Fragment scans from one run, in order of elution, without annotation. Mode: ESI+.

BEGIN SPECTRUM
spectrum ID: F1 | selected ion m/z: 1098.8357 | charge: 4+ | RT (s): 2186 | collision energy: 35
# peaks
1028.4423 (331);
1029.3652 (177);
1065.2261 (999);
1065.9778 (427);
1066.8555 (133);
1150.8978 (191);
1151.8916 (401);
1200.0283 (143);
1200.8994 (153);
1229.7192 (310);
1321.6127 (101);
1322.2883 (200);
1323.2418 (166);
1370.8378 (289);
1371.7517 (272);
1404.9965 (159);
1405.8364 (139);
1406.6899 (89)
END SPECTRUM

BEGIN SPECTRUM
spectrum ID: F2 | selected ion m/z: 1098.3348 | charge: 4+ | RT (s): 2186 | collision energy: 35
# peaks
1024.0480 (247);
1028.2341 (235);
1057.2115 (300);
1065.2162 (969);
1065.9329 (204);
1079.5641 (254);
1151.3848 (331);
1155.3008 (232);
1200.7523 (325);
1229.2437 (859);
1261.2163 (249);
1267.4336 (125);
1291.9268 (193);
1321.6512 (999);
1322.3036 (125);
1348.3722 (155);
1370.8365 (461);
1405.1914 (388)
END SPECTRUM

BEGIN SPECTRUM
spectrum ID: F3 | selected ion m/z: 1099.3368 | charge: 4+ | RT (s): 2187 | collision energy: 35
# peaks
1028.6309 (357);
1065.1162 (297);
1065.7607 (999);
1114.2505 (110);
1151.2236 (92);
1151.9374 (259);
1200.1052 (91);
1200.8079 (203);
1229.6196 (298);
1230.4480 (141);
1292.5166 (72);
1322.0234 (96);
1322.7480 (207);
1365.6387 (75);
1371.2910 (463);
1372.0618 (140);
1405.6235 (229);
1406.6757 (86)
END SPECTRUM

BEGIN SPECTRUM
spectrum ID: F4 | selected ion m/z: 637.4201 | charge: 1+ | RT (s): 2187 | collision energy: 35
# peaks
495.4078 (104);
619.3432 (999)
END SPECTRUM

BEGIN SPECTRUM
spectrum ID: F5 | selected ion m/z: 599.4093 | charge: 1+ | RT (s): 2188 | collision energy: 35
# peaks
203.2002 (119);
211.1870 (62);
221.1738 (999);
247.1438 (78);
299.1812 (170);
365.2307 (92);
373.3029 (67);
391.4453 (334);
419.4120 (120);
427.4281 (200);
441.4396 (58);
507.3815 (490);
538.2208 (62);
539.3215 (98);
543.2422 (80);
563.4351 (98);
580.8732 (139);
581.5132 (454)
END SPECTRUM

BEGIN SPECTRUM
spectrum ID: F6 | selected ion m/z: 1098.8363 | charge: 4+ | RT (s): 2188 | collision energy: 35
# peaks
1028.4478 (205);
1029.3927 (112);
1065.5659 (999);
1113.5774 (87);
1151.0132 (78);
1151.7347 (191);
1200.3047 (140);
1201.1030 (101);
1229.3079 (159);
1230.1421 (117);
1322.3578 (165);
1323.2236 (79);
1370.5319 (119);
1371.3842 (260);
1372.1183 (88);
1404.9232 (120);
1405.6799 (104);
1406.3452 (72)
END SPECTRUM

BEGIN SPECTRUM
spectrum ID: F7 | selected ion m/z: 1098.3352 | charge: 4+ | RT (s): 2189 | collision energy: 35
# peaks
495.3234 (213);
936.6405 (257);
1028.0566 (855);
1057.1335 (274);
1065.2506 (479);
1066.1190 (894);
1151.0713 (231);
1229.1829 (999);
1291.5876 (412);
1321.8549 (708);
1339.8119 (228);
1348.0271 (866);
1370.5626 (359);
1406.6904 (230);
1419.5751 (693);
1432.6112 (211);
1584.5707 (364);
1620.3309 (270)
END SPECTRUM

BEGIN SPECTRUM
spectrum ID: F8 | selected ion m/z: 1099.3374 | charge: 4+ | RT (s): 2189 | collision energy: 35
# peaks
1028.8691 (533);
1065.3328 (999);
1066.0085 (804);
1067.3518 (90);
1080.8237 (129);
1113.9358 (261);
1151.3306 (289);
1152.0151 (342);
1200.4865 (428);
1201.3218 (125);
1229.8301 (536);
1292.9445 (99);
1322.5850 (564);
1365.6936 (89);
1371.4396 (859);
1405.5771 (196);
1406.1879 (122);
1420.2528 (139)
END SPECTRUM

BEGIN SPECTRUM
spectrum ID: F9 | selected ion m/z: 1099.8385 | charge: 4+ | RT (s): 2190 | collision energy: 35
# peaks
1029.0995 (288);
1061.7057 (72);
1065.4956 (201);
1066.1052 (999);
1114.1481 (87);
1151.4534 (149);
1152.2487 (271);
1201.3926 (120);
1229.5229 (94);
1230.1964 (111);
1230.8289 (98);
1323.0541 (344);
1349.7980 (70);
1371.7902 (451);
1372.5205 (118);
1405.8777 (147);
1406.9200 (89);
1420.8420 (84)
END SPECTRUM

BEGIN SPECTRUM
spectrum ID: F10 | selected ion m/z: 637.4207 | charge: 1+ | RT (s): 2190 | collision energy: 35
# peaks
495.3920 (103);
619.3611 (999)
END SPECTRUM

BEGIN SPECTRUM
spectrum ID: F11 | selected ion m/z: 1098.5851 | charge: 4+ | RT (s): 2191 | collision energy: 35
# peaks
1028.7336 (486);
1065.0203 (999);
1065.8092 (789);
1113.7682 (165);
1150.7723 (165);
1151.4244 (388);
1152.1992 (221);
1200.1121 (148);
1200.9011 (261);
1229.2720 (347);
1230.1580 (267);
1322.3888 (251);
1323.1035 (148);
1370.9165 (375);
1371.7189 (393);
1404.7528 (161);
1405.3682 (131);
1405.9843 (248)
END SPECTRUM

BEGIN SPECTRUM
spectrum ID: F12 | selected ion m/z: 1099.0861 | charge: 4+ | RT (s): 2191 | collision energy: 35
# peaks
1028.4279 (268);
1060.9078 (54);
1064.7147 (193);
1065.3849 (999);
1066.6725 (100);
1113.5833 (113);
1114.2834 (56);
1150.8700 (89);
1151.5012 (328);
1200.5212 (239);
1229.4700 (404);
1291.7764 (57);
1322.2611 (312);
1370.5280 (56);
1371.1587 (481);
1405.1174 (238);
1405.9308 (218);
1419.9720 (76)
END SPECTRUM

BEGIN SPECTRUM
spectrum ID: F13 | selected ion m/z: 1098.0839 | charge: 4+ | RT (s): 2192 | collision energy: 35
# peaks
386.2011 (164);
482.7074 (130);
558.3899 (68);
614.7983 (243);
659.3866 (317);
743.6935 (323);
882.6819 (245);
935.0718 (255);
936.6471 (85);
940.7478 (126);
976.1505 (119);
1007.8984 (999);
1015.9039 (223);
1027.6440 (740);
1752.0310 (215)
END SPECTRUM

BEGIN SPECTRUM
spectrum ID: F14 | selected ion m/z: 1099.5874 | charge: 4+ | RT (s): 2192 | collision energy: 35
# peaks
1028.8917 (142);
1029.5361 (63);
1065.0635 (56);
1065.8379 (999);
1113.7166 (49);
1114.5385 (54);
1151.5127 (183);
1152.3125 (158);
1200.9548 (157);
1230.0631 (211);
1322.5570 (177);
1323.2058 (89);
1371.0868 (138);
1371.8705 (288);
1405.5963 (93);
1406.2579 (97);
1406.9857 (59);
1420.6366 (92)
END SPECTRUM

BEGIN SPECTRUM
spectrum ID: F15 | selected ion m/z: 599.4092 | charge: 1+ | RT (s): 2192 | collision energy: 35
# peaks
203.1295 (112);
209.0643 (60);
221.1374 (999);
247.2830 (85);
299.2607 (124);
365.2982 (83);
373.3336 (63);
391.2935 (385);
401.2882 (60);
419.3585 (153);
427.3268 (200);
507.2835 (485);
525.3088 (58);
538.1249 (88);
539.2576 (142);
543.3281 (64);
563.4711 (82);
581.3389 (563)
END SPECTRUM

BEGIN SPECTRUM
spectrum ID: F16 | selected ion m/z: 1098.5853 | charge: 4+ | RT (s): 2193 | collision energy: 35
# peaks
1028.8041 (599);
1065.0903 (999);
1065.8236 (900);
1113.5861 (125);
1151.4902 (709);
1152.4980 (90);
1200.0055 (131);
1200.7292 (321);
1229.3151 (391);
1230.0834 (205);
1301.4773 (87);
1322.0371 (327);
1322.8267 (223);
1370.6417 (375);
1371.6208 (626);
1404.9850 (239);
1406.0255 (367);
1420.3605 (137)
END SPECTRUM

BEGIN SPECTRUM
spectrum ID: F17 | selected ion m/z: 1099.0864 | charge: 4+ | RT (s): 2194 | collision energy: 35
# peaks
1028.5859 (314);
1060.9043 (45);
1065.3591 (999);
1066.3342 (51);
1081.1790 (65);
1113.9719 (100);
1151.4026 (298);
1200.4448 (201);
1229.3444 (211);
1229.9463 (108);
1291.9097 (61);
1322.1078 (382);
1348.8159 (64);
1365.5668 (51);
1371.0940 (403);
1405.1749 (113);
1406.0249 (152);
1420.1967 (115)
END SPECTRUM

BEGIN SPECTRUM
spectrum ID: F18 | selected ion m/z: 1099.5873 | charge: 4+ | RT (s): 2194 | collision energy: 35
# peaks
1028.8447 (153);
1029.5454 (107);
1065.7910 (999);
1066.8860 (80);
1114.1278 (73);
1151.2690 (68);
1152.1019 (269);
1200.4969 (81);
1201.3945 (105);
1230.3087 (297);
1292.9622 (59);
1322.4916 (130);
1323.1787 (134);
1371.3640 (193);
1372.0441 (253);
1406.0404 (105);
1406.7330 (115);
1420.7502 (125)
END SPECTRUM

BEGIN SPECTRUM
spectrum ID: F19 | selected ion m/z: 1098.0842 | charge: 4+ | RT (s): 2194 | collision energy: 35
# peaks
361.3696 (109);
594.4786 (90);
612.5155 (92);
675.3765 (106);
835.9622 (68);
936.4259 (197);
997.4246 (68);
1024.7144 (169);
1027.8730 (475);
1031.6956 (284);
1057.9629 (461);
1064.8669 (999);
1077.5803 (143);
1079.6726 (285);
1228.8662 (336);
1348.9868 (331);
1360.5956 (266);
1370.3580 (549)
END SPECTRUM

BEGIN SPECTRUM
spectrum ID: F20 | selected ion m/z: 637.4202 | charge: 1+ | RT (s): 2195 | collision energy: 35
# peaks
495.3948 (115);
619.3884 (999)
END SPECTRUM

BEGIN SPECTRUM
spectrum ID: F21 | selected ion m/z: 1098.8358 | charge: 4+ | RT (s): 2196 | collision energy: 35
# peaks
1028.1890 (156);
1028.9792 (293);
1065.2096 (999);
1066.1787 (458);
1113.7600 (185);
1151.0707 (252);
1151.8789 (252);
1152.6240 (108);
1200.3271 (217);
1201.1370 (163);
1229.3975 (311);
1230.4075 (202);
1321.8147 (262);
1322.9155 (238);
1370.8126 (307);
1371.5560 (333);
1404.9249 (144);
1405.9208 (240)
END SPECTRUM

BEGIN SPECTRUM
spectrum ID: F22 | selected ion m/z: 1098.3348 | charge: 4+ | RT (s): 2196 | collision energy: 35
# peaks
412.4008 (156);
1018.8284 (184);
1027.9038 (261);
1032.2667 (213);
1056.7693 (249);
1057.5890 (160);
1064.8239 (999);
1066.6992 (173);
1112.9995 (179);
1151.1007 (721);
1178.6321 (200);
1199.9762 (359);
1229.1548 (163);
1291.7659 (177);
1370.5656 (570);
1371.9401 (200);
1405.0179 (250);
1419.6986 (360)
END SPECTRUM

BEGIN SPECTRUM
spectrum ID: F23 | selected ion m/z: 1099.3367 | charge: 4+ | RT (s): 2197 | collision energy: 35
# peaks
1028.4353 (137);
1029.1056 (88);
1065.5471 (999);
1066.8948 (62);
1113.8270 (103);
1150.8734 (71);
1151.5593 (235);
1152.3406 (106);
1200.5581 (213);
1229.1683 (50);
1229.8547 (265);
1322.3944 (285);
1370.8198 (82);
1371.5081 (346);
1405.0452 (114);
1405.8951 (149);
1420.0431 (52);
1420.7650 (54)
END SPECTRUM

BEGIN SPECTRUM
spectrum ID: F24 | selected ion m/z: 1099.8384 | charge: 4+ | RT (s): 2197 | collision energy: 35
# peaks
1029.3572 (245);
1061.5613 (78);
1065.3757 (123);
1066.0637 (999);
1067.1390 (82);
1081.5194 (77);
1114.0913 (87);
1152.1230 (344);
1200.2670 (73);
1200.8892 (106);
1201.5421 (144);
1230.3142 (172);
1230.9929 (89);
1322.9524 (251);
1371.9608 (390);
1405.5830 (105);
1406.4431 (191);
1420.7977 (73)
END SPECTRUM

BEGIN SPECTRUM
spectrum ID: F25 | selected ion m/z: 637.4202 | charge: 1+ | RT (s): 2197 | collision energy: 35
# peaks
495.4025 (114);
619.3557 (999)
END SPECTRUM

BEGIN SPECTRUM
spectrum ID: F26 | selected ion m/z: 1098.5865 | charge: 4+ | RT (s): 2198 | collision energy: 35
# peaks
1028.6545 (410);
1064.8700 (343);
1065.7216 (999);
1114.2646 (87);
1151.0432 (244);
1151.8279 (266);
1200.7085 (287);
1229.3875 (311);
1230.3917 (123);
1321.7662 (203);
1322.6653 (181);
1370.7861 (355);
1371.4052 (161);
1372.0073 (166);
1404.9358 (162);
1405.8258 (214);
1406.7255 (89);
1419.9850 (127)
END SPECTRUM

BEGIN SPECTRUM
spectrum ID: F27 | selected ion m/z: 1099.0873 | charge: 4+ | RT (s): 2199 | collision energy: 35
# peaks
1028.6085 (292);
1064.7961 (119);
1065.5310 (999);
1080.6841 (73);
1113.6525 (98);
1150.7246 (58);
1151.4146 (314);
1200.3910 (168);
1201.0552 (74);
1229.4028 (354);
1301.5519 (56);
1322.1215 (317);
1349.3241 (63);
1371.1554 (435);
1404.9706 (135);
1405.7494 (108);
1414.3274 (70);
1420.1036 (141)
END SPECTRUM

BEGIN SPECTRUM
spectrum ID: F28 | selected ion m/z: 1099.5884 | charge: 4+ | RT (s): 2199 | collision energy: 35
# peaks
1028.9727 (249);
1065.7825 (999);
1081.1317 (52);
1114.2607 (50);
1151.1674 (70);
1151.9658 (283);
1152.6323 (51);
1200.1915 (47);
1201.0411 (194);
1229.5996 (100);
1230.2975 (202);
1322.2529 (64);
1322.9550 (201);
1371.3314 (277);
1371.9921 (212);
1405.6339 (135);
1406.7278 (136);
1420.7050 (90)
END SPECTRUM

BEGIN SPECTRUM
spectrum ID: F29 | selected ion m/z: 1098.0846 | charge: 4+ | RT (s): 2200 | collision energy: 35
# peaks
590.2917 (105);
621.8033 (193);
819.6588 (191);
853.3325 (131);
935.8868 (156);
1031.2759 (133);
1051.8212 (136);
1060.2952 (428);
1064.6631 (348);
1065.3496 (406);
1070.0519 (118);
1072.6957 (189);
1079.8464 (109);
1150.6458 (999);
1199.5913 (364);
1302.4929 (209);
1370.2267 (246);
1404.9790 (273)
END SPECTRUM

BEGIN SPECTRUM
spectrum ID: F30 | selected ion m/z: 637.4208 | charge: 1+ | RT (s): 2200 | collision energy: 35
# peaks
495.4470 (115);
619.3824 (999)
END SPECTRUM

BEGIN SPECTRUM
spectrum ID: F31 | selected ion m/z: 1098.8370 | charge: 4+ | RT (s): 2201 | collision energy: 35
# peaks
1028.3485 (232);
1029.2358 (187);
1065.2712 (999);
1066.1755 (383);
1114.1833 (117);
1150.7339 (125);
1151.5259 (314);
1152.3524 (113);
1200.4861 (248);
1229.0801 (153);
1230.0137 (356);
1321.8689 (278);
1322.9395 (224);
1370.7743 (320);
1371.6914 (445);
1404.9893 (174);
1405.9542 (241);
1420.1034 (111)
END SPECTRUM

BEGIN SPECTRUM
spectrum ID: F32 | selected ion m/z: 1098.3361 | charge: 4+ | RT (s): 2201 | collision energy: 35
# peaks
936.3734 (247);
985.8610 (304);
991.2126 (643);
992.2083 (214);
1003.2141 (262);
1060.6575 (893);
1061.8945 (311);
1065.0588 (956);
1065.8971 (428);
1080.6252 (195);
1113.6992 (441);
1200.1213 (431);
1271.2402 (447);
1301.7766 (379);
1348.5333 (165);
1370.6637 (999);
1371.3894 (447);
1405.1881 (916)
END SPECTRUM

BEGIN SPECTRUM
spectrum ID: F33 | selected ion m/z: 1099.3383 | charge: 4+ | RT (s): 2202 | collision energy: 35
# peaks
1028.7540 (273);
1057.7590 (44);
1065.5455 (999);
1066.8158 (44);
1113.9827 (78);
1151.0690 (54);
1151.7804 (216);
1152.4843 (43);
1200.8732 (123);
1229.2710 (94);
1229.9202 (224);
1322.5432 (258);
1349.0453 (54);
1370.9642 (141);
1371.6827 (319);
1405.3898 (213);
1406.3615 (97);
1420.1930 (84)
END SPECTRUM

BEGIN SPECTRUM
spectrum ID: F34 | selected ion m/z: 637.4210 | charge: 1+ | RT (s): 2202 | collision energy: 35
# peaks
495.3646 (107);
619.3640 (999)
END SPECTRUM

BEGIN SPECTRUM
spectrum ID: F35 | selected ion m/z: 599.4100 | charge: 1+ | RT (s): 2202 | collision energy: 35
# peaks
203.2084 (91);
209.2228 (56);
211.2251 (63);
221.1359 (999);
247.2212 (93);
281.1094 (59);
287.1315 (76);
299.2912 (147);
365.4086 (105);
391.2825 (353);
419.2625 (164);
427.3188 (196);
441.2825 (93);
507.3403 (504);
539.2593 (164);
563.4869 (79);
580.6656 (65);
581.5010 (537)
END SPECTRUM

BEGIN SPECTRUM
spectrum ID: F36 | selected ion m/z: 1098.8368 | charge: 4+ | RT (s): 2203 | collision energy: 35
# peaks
1028.1965 (92);
1029.0403 (180);
1065.5128 (999);
1113.5140 (65);
1114.2218 (58);
1151.0090 (153);
1151.9670 (176);
1200.1721 (108);
1201.0464 (111);
1229.0312 (71);
1229.8350 (160);
1321.7025 (100);
1322.8108 (210);
1370.2832 (62);
1371.2053 (330);
1372.1565 (121);
1405.2043 (223);
1406.1793 (60)
END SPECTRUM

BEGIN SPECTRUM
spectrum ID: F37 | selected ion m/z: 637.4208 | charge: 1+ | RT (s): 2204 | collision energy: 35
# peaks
495.4169 (103);
619.3525 (999)
END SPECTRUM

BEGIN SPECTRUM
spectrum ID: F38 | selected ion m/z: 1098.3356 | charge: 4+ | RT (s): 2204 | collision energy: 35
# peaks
877.7152 (92);
935.1586 (105);
937.7828 (155);
1018.5123 (151);
1028.0034 (420);
1031.3606 (140);
1064.7715 (999);
1065.8063 (200);
1113.2656 (111);
1113.9144 (146);
1150.7542 (316);
1151.5006 (103);
1200.3018 (369);
1228.5920 (475);
1229.5039 (323);
1321.8990 (403);
1370.6617 (331);
1405.5593 (89)
END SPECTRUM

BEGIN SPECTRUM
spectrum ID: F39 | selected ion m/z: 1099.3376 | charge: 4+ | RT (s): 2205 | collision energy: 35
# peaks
1028.7058 (310);
1064.9539 (108);
1065.6028 (999);
1067.1631 (76);
1080.7988 (70);
1113.8280 (146);
1150.8788 (111);
1151.8905 (222);
1200.1895 (145);
1200.9001 (198);
1229.2391 (85);
1230.0127 (216);
1292.1514 (82);
1322.4009 (260);
1371.3505 (645);
1405.0015 (112);
1405.8944 (230);
1420.5419 (140)
END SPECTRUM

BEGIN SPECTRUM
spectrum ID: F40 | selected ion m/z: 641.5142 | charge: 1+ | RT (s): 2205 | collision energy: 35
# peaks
269.3149 (36);
285.3102 (52);
287.2579 (89);
337.3568 (102);
339.3253 (48);
359.3493 (37);
361.3705 (43);
437.3276 (35);
473.2487 (36);
477.2805 (35);
529.3124 (63);
531.4306 (95);
543.4064 (38);
549.4152 (423);
557.4786 (68);
567.5795 (111);
605.3990 (70);
623.4306 (999)
END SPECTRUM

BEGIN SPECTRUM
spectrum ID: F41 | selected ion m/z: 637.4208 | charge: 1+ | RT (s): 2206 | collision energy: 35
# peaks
495.4279 (134);
617.5253 (24);
618.7497 (175);
619.3760 (999);
620.3103 (87)
END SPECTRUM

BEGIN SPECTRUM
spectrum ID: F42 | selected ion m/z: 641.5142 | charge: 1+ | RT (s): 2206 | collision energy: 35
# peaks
267.2914 (38);
269.3217 (51);
285.2518 (38);
287.3464 (106);
337.2589 (135);
339.3687 (57);
361.3796 (39);
475.4634 (42);
489.3551 (52);
515.5551 (50);
529.3802 (39);
531.4798 (111);
543.3758 (58);
549.4561 (466);
557.4596 (52);
567.4390 (129);
605.4363 (59);
623.4697 (999)
END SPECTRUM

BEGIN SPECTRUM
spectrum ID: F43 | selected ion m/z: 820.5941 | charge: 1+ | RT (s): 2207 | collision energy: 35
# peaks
337.3827 (619);
361.3630 (84);
549.6375 (65);
623.5046 (316);
641.4374 (999);
642.1192 (41);
656.1920 (43);
658.0385 (58);
678.5024 (42);
679.2879 (49);
697.7388 (55);
709.4518 (44);
757.9872 (39);
760.5891 (42);
785.3759 (106);
787.9294 (44);
802.2632 (389);
803.3481 (84)
END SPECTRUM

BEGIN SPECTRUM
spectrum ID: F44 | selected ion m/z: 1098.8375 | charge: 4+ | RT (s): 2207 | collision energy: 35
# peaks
1028.5192 (320);
1065.1212 (999);
1066.0566 (191);
1067.0741 (73);
1080.5299 (97);
1113.8641 (93);
1151.3666 (300);
1200.4960 (267);
1229.4017 (254);
1230.1262 (87);
1321.9027 (279);
1323.6532 (75);
1370.8304 (483);
1371.4586 (158);
1405.0238 (140);
1406.0397 (186);
1419.4277 (97);
1420.1249 (211)
END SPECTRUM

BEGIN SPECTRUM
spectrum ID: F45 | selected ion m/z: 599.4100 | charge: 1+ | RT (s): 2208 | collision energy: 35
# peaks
203.2162 (107);
211.2113 (71);
221.1449 (999);
247.2885 (90);
299.1566 (192);
365.2928 (60);
373.3011 (60);
391.3067 (384);
401.2924 (56);
419.2930 (138);
427.2199 (190);
441.4009 (65);
507.2408 (563);
525.2892 (68);
539.3113 (195);
543.3177 (72);
563.3494 (83);
581.3956 (596)
END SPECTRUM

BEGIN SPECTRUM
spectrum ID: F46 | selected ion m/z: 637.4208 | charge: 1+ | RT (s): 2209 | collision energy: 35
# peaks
495.4001 (134);
618.6374 (131);
619.3557 (999);
620.3459 (102)
END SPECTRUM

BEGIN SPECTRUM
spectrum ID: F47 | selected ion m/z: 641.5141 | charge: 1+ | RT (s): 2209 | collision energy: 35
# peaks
269.3045 (46);
287.3042 (88);
337.3907 (124);
339.3863 (59);
359.3126 (41);
361.3734 (45);
401.2991 (36);
503.5368 (45);
515.3658 (46);
529.4622 (34);
531.4962 (105);
543.4758 (47);
549.4855 (435);
557.4543 (66);
567.4372 (125);
585.4150 (32);
605.4908 (53);
623.4626 (999)
END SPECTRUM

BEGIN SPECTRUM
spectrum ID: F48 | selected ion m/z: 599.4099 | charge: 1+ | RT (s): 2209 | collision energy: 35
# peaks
203.1743 (91);
221.1617 (999);
247.3106 (76);
287.3554 (71);
299.2803 (144);
365.4194 (77);
373.3228 (61);
391.2847 (358);
419.3091 (138);
427.2888 (185);
441.2170 (88);
507.3365 (539);
538.4065 (92);
539.3674 (132);
543.3640 (70);
563.3528 (107);
580.6065 (64);
581.4003 (508)
END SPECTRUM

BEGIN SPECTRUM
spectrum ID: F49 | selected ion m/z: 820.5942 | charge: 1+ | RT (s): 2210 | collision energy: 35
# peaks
287.1348 (56);
336.7446 (69);
337.3600 (523);
361.1752 (55);
385.4548 (41);
499.4931 (40);
529.5708 (47);
623.6026 (209);
639.7642 (48);
641.4323 (999);
656.3397 (57);
784.7708 (208);
785.5920 (42);
788.6157 (49);
793.8041 (106);
802.3683 (102);
803.2316 (84);
812.1101 (70)
END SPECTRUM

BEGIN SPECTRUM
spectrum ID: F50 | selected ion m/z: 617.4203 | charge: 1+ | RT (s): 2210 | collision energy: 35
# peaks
221.1189 (135);
223.2473 (22);
225.1614 (58);
233.1476 (24);
235.2345 (25);
287.2666 (23);
364.3509 (30);
391.3167 (28);
431.2369 (34);
459.3132 (33);
507.1964 (22);
511.2966 (45);
525.4175 (999);
543.3091 (34);
563.3621 (38);
581.4028 (84);
598.9615 (87);
599.5922 (415)
END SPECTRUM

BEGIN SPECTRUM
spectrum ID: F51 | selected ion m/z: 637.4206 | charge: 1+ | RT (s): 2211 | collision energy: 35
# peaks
495.3962 (110);
619.2858 (999);
620.3292 (80)
END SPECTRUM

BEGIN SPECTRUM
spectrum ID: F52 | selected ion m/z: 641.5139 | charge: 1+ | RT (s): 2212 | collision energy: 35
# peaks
267.3031 (33);
269.2886 (42);
285.2440 (55);
287.3035 (102);
337.3532 (129);
359.3628 (41);
361.3627 (36);
489.4022 (33);
503.3817 (43);
515.4616 (39);
529.5076 (50);
531.4844 (109);
543.4096 (52);
549.4808 (464);
557.4528 (73);
567.4517 (119);
605.4907 (59);
623.4517 (999)
END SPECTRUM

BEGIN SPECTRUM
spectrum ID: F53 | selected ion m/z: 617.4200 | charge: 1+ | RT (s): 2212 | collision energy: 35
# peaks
209.2279 (29);
221.2238 (109);
225.1615 (44);
233.2934 (26);
235.2553 (23);
299.2641 (34);
364.1975 (37);
373.2582 (20);
377.3923 (21);
391.3771 (32);
459.3284 (37);
525.3568 (999);
543.3909 (23);
559.3990 (23);
563.3544 (27);
581.5659 (93);
598.7269 (56);
599.4096 (467)
END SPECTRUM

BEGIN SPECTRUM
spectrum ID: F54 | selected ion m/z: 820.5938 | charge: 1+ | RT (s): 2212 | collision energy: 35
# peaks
337.2873 (557);
465.4918 (50);
489.2761 (51);
587.7940 (35);
595.0154 (45);
623.4202 (150);
641.0451 (180);
641.6510 (999);
658.4146 (36);
730.3927 (46);
761.5875 (76);
767.3450 (37);
770.4766 (32);
776.4044 (58);
785.2184 (160);
800.9639 (41);
802.3893 (83);
803.1190 (87)
END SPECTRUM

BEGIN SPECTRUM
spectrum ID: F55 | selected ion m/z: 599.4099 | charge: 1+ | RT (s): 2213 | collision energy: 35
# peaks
203.2261 (159);
207.2619 (72);
221.1500 (999);
247.2236 (110);
287.1923 (76);
299.3715 (125);
365.3333 (83);
391.2863 (450);
419.4178 (141);
427.2242 (228);
441.3643 (95);
507.3223 (525);
525.3829 (70);
539.4288 (220);
543.2612 (86);
563.5471 (110);
580.8235 (95);
581.4329 (575)
END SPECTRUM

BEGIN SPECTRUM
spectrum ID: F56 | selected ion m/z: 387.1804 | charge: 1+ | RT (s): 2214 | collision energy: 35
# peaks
119.0061 (214);
126.9647 (262);
137.1212 (72);
145.1511 (112);
173.1692 (29);
203.1385 (56);
214.7915 (26);
223.1583 (41);
233.0940 (117);
245.1304 (92);
263.1523 (486);
264.1443 (46);
265.1755 (293);
266.2279 (27);
281.0438 (999);
282.1181 (47);
368.0459 (37);
369.2704 (261)
END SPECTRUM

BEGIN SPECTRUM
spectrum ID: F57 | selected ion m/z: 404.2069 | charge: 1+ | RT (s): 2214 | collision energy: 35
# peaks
386.9590 (999)
END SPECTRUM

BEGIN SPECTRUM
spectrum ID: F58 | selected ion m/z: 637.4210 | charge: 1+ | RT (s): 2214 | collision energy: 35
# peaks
495.4273 (113);
619.2947 (999)
END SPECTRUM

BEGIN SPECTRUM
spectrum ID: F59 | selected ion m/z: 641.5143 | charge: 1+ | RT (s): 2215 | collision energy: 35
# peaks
269.3029 (38);
285.2720 (52);
287.2534 (104);
337.3419 (141);
339.3975 (70);
351.3524 (33);
361.3394 (55);
465.4167 (31);
475.3365 (35);
515.2953 (33);
529.3896 (55);
531.4250 (112);
543.4194 (38);
549.5433 (469);
557.5517 (74);
567.4041 (142);
605.7087 (35);
623.4028 (999)
END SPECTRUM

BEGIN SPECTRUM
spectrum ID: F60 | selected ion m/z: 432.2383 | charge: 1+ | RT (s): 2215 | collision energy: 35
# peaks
263.0565 (22);
267.1040 (46);
281.0666 (78);
369.1014 (56);
387.0983 (999)
END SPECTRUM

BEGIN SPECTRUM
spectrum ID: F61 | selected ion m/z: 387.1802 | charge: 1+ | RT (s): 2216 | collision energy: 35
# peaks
119.0512 (210);
127.0655 (308);
137.0979 (77);
144.9788 (133);
203.0196 (58);
214.8511 (29);
223.2460 (34);
232.9883 (116);
234.0056 (23);
245.0335 (106);
263.0403 (494);
264.0964 (52);
265.1999 (285);
266.2715 (21);
281.0652 (999);
282.1032 (61);
369.1400 (230)
END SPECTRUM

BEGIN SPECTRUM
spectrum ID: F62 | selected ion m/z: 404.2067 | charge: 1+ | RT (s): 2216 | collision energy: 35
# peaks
386.9856 (999)
END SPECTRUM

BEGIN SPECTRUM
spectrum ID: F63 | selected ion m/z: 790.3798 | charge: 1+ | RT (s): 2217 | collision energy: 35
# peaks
452.3770 (103);
472.4441 (87);
502.0297 (58);
531.9113 (68);
592.3074 (104);
602.4020 (90);
604.1452 (66);
606.6790 (81);
643.1547 (63);
647.1078 (129);
649.4398 (606);
718.0956 (96);
732.3943 (62);
746.6649 (127);
758.1620 (190);
771.3145 (249);
772.3323 (999);
780.1822 (138)
END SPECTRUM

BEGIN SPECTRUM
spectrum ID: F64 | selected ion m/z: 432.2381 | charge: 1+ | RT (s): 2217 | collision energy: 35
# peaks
263.1633 (33);
267.1374 (42);
281.1567 (86);
369.2267 (53);
387.0730 (999)
END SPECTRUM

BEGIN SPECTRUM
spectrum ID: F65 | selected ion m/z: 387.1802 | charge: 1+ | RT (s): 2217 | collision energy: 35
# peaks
119.0244 (313);
120.0708 (132);
127.0593 (646);
128.1348 (126);
137.0689 (121);
144.9487 (144);
202.9819 (66);
232.9946 (181);
234.1018 (135);
245.0675 (85);
245.9713 (102);
262.9417 (513);
264.0370 (407);
265.1959 (297);
266.1587 (174);
281.0336 (999);
282.0558 (783);
370.1696 (95)
END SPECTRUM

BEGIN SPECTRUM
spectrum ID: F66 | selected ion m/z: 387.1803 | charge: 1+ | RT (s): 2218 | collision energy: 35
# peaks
119.0286 (211);
127.0762 (325);
136.9764 (78);
145.0255 (116);
203.0133 (54);
214.8710 (29);
223.1514 (27);
233.0249 (111);
245.0527 (93);
263.0291 (512);
264.1451 (39);
265.1426 (310);
281.0413 (999);
282.1337 (53);
369.1598 (216)
END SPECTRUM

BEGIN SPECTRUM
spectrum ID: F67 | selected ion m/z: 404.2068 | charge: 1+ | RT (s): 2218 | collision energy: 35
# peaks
386.9599 (999)
END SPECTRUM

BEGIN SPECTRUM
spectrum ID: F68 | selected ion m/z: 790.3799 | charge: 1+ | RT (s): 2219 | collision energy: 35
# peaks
370.6964 (152);
403.8350 (778);
459.4510 (169);
497.3163 (248);
548.5168 (317);
624.4340 (196);
626.6155 (244);
628.2103 (245);
629.7780 (312);
649.2783 (860);
665.0924 (164);
702.4506 (151);
723.8195 (191);
730.2756 (192);
730.9080 (329);
769.6942 (147);
772.2046 (999);
775.8943 (470)
END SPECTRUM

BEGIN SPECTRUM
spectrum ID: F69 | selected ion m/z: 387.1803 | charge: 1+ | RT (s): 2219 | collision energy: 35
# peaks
119.0170 (290);
120.0607 (77);
127.0651 (618);
128.0247 (130);
137.0701 (136);
145.0320 (164);
232.9846 (163);
234.1780 (118);
245.1211 (147);
246.1392 (48);
263.0027 (526);
264.1001 (257);
265.0995 (184);
266.1874 (191);
281.0028 (999);
282.0988 (631);
369.1543 (55);
370.1903 (75)
END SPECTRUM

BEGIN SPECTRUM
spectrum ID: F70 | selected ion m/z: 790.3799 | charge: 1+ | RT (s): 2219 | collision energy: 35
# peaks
403.7198 (373);
405.0958 (287);
519.4847 (137);
611.1868 (291);
626.6104 (182);
650.5840 (318);
655.4177 (443);
669.1896 (136);
675.4365 (125);
699.5789 (214);
709.1862 (115);
721.4167 (136);
722.0189 (138);
747.6821 (149);
755.1721 (356);
755.8385 (115);
759.1297 (113);
773.3686 (999)
END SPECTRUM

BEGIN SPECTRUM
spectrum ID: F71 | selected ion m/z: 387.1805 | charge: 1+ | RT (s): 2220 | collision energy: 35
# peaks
118.9946 (221);
127.0976 (358);
145.0470 (147);
184.9271 (20);
203.1185 (45);
223.2810 (24);
233.0428 (124);
245.0394 (106);
263.0798 (525);
265.1041 (268);
281.0669 (999);
282.1528 (25);
369.1685 (165)
END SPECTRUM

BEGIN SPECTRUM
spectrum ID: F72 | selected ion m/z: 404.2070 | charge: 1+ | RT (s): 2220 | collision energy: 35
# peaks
386.3807 (133);
387.0237 (999)
END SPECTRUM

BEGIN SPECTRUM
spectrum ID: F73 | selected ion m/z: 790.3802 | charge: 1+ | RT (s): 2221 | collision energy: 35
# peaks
542.7908 (139);
549.3438 (188);
564.7803 (96);
584.8240 (117);
628.6094 (103);
647.4265 (204);
648.4893 (87);
649.7710 (91);
667.3229 (185);
730.5540 (105);
746.2551 (110);
750.3421 (110);
758.3750 (195);
763.7945 (81);
764.4211 (131);
768.9413 (86);
770.3463 (135);
772.3250 (999)
END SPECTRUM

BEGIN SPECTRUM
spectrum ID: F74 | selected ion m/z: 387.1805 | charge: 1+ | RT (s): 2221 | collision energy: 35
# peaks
119.0293 (321);
120.0757 (92);
127.0486 (469);
128.0689 (131);
137.0900 (77);
144.9762 (167);
202.9539 (56);
224.1645 (43);
233.0047 (139);
234.0786 (67);
245.1577 (123);
263.0015 (393);
264.0856 (377);
265.1489 (285);
266.0768 (193);
281.0883 (999);
282.0472 (584);
370.0381 (94)
END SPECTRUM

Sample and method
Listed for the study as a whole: Physcomitrium patens, blank sample
Acquired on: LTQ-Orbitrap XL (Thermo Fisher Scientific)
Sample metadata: strain: Gransden; treatment: 18O treatment; organism: Physcomitrium patens; tissue: gametophore
Study: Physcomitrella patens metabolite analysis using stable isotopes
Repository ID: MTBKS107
